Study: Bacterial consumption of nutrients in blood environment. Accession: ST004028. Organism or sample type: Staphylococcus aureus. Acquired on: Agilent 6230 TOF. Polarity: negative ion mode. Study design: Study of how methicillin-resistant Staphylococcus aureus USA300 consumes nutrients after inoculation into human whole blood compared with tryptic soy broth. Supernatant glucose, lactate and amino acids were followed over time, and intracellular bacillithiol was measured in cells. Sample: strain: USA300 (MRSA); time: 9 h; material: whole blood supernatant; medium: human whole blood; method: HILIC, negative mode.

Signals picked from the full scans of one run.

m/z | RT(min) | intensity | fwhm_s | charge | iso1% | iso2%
544.829 | 10.61 | 6.2e3 | 104 | - | - | -
331.002 | 10.61 | 5.9e3 | 38 | - | - | -
193.082 | 10.63 | 6.3e3 | 28 | - | - | -
307.067 | 10.65 | 7.5e3 | 16 | - | - | -
792.855 | 10.66 | 6.6e3 | 17 | - | - | -
846.726 | 10.66 | 6.2e3 | 112 | - | - | -
712.757 | 10.66 | 6.1e3 | 70 | - | - | -
188.915 | 10.70 | 6.0e3 | 35 | - | - | -
626.792 | 10.71 | 1.0e4 | 102 | - | - | -
155.008 | 10.71 | 9.8e3 | 9 | - | - | -
856.751 | 10.71 | 7.2e3 | 73 | - | - | -
830.751 | 10.71 | 6.6e3 | 45 | - | - | -
127.987 | 10.73 | 6.9e3 | 76 | - | - | -
213.941 | 10.75 | 2.4e4 | 48 | - | - | -
788.767 | 10.75 | 9.6e3 | 62 | - | - | -
408.856 | 10.75 | 5.8e3 | 22 | - | - | -
251.096 | 10.76 | 6.5e3 | 9 | - | - | -
872.730 | 10.76 | 6.2e3 | 71 | - | - | -
762.765 | 10.78 | 8.3e3 | 96 | - | - | -
780.741 | 10.78 | 5.8e3 | 137 | - | - | -
214.958 | 10.81 | 6.4e3 | 26 | - | - | -
198.950 | 10.83 | 1.0e4 | 25 | - | - | -
296.975 | 10.83 | 7.2e3 | 7 | - | - | -
220.947 | 10.85 | 1.5e4 | 73 | - | - | -
612.816 | 10.85 | 6.8e3 | 62 | - | - | -
370.088 | 10.85 | 6.8e3 | 10 | - | - | -
302.097 | 10.86 | 1.6e4 | 10 | - | - | -
266.935 | 10.86 | 1.3e4 | 52 | - | - | -
580.312 | 10.86 | 1.2e4 | 8 | - | - | -
313.088 | 10.86 | 7.3e3 | 15 | - | - | -
255.960 | 10.86 | 6.4e3 | 14 | - | - | -
217.015 | 10.88 | 7.4e3 | 63 | - | - | -
90.134 | 10.90 | 1.2e4 | 12 | - | - | -
180.839 | 10.90 | 9.2e3 | 58 | - | - | -
1021.604 | 10.91 | 1.1e4 | 6 | - | - | -
772.790 | 10.91 | 1.0e4 | 93 | - | - | -
322.893 | 10.93 | 1.3e4 | 120 | - | - | -
250.961 | 10.93 | 8.9e3 | 8 | - | - | -
364.871 | 10.95 | 7.0e3 | 5 | - | - | -
155.051 | 10.95 | 6.3e3 | 21 | - | - | -
222.954 | 10.95 | 6.0e3 | 35 | - | - | -
217.936 | 10.96 | 6.1e3 | 38 | - | - | -
225.060 | 10.98 | 6.5e3 | 11 | - | - | -
113.638 | 10.98 | 6.4e3 | 8 | - | - | -
840.774 | 10.98 | 6.2e3 | 47 | - | - | -
310.115 | 11.00 | 1.7e4 | 11 | - | - | -
286.029 | 11.00 | 1.1e4 | 11 | - | - | -
264.109 | 11.00 | 1.1e4 | 10 | - | - | -
300.074 | 11.00 | 7.2e3 | 8 | - | - | -
552.857 | 11.01 | 2.1e4 | 101 | - | - | -
704.804 | 11.01 | 1.2e4 | 103 | - | - | -
256.954 | 11.01 | 8.6e3 | 18 | - | - | -
216.020 | 11.01 | 6.9e3 | 99 | - | - | -
814.771 | 11.01 | 6.8e3 | 58 | - | - | -
620.844 | 11.03 | 1.7e4 | 88 | - | - | -
688.829 | 11.03 | 1.3e4 | 79 | - | - | -
214.957 | 11.03 | 7.1e3 | 21 | - | - | -
362.942 | 11.03 | 6.9e3 | 84 | - | - | -
254.904 | 11.05 | 1.3e4 | 106 | - | - | -
198.953 | 11.05 | 9.0e3 | 11 | - | - | -
63.983 | 11.05 | 7.4e3 | 8 | - | - | -
177.063 | 11.05 | 6.0e3 | 14 | - | - | -
194.101 | 11.06 | 1.5e4 | 16 | - | - | -
211.087 | 11.06 | 1.1e4 | 10 | - | - | -
672.851 | 11.06 | 1.0e4 | 81 | - | - | -
301.998 | 11.06 | 5.8e3 | 26 | - | - | -
182.987 | 11.08 | 1.2e4 | 59 | - | - | -
680.802 | 11.08 | 6.7e3 | 41 | - | - | -
324.892 | 11.08 | 6.5e3 | 83 | - | - | -
279.076 | 11.10 | 2.1e4 | 20 | - | - | -
303.000 | 11.10 | 9.5e3 | 70 | - | - | -
262.910 | 11.10 | 7.3e3 | 31 | - | - | -
260.909 | 11.10 | 6.3e3 | 75 | - | - | -
250.130 | 11.11 | 9.5e3 | 28 | - | - | -
678.802 | 11.11 | 9.5e3 | 75 | - | - | -
604.869 | 11.13 | 1.6e4 | 67 | - | - | -
281.015 | 11.13 | 5.8e3 | 17 | - | - | -
155.009 | 11.15 | 1.4e4 | 7 | - | - | -
274.949 | 11.15 | 1.4e4 | 21 | - | - | -
397.081 | 11.15 | 7.9e3 | 7 | - | - | -
217.935 | 11.15 | 7.2e3 | 19 | - | - | -
514.892 | 11.15 | 6.9e3 | 177 | - | - | -
792.849 | 11.15 | 6.3e3 | 35 | - | - | -
824.793 | 11.15 | 6.0e3 | 31 | - | - | -
536.883 | 11.16 | 2.4e4 | 81 | - | - | -
182.984 | 11.16 | 1.3e4 | 13 | - | - | -
390.881 | 11.16 | 1.2e4 | 100 | - | - | -
111.861 | 11.16 | 1.1e4 | 10 | - | - | -
580.310 | 11.16 | 7.7e3 | 6 | - | - | -
468.896 | 11.18 | 2.5e4 | 87 | - | - | -
274.175 | 11.18 | 1.6e4 | 11 | - | - | -
264.146 | 11.18 | 9.6e3 | 9 | - | - | -
756.814 | 11.18 | 9.1e3 | 53 | - | - | -
291.167 | 11.18 | 7.2e3 | 11 | - | - | -
622.841 | 11.18 | 6.8e3 | 35 | - | - | -
357.136 | 11.18 | 6.4e3 | 9 | - | - | -
338.870 | 11.18 | 5.8e3 | 25 | - | - | -
1037.994 | 11.20 | 9.4e3 | 18 | - | - | -
141.985 | 11.20 | 7.5e3 | 29 | - | - | -
370.087 | 11.21 | 6.0e3 | 6 | - | - | -
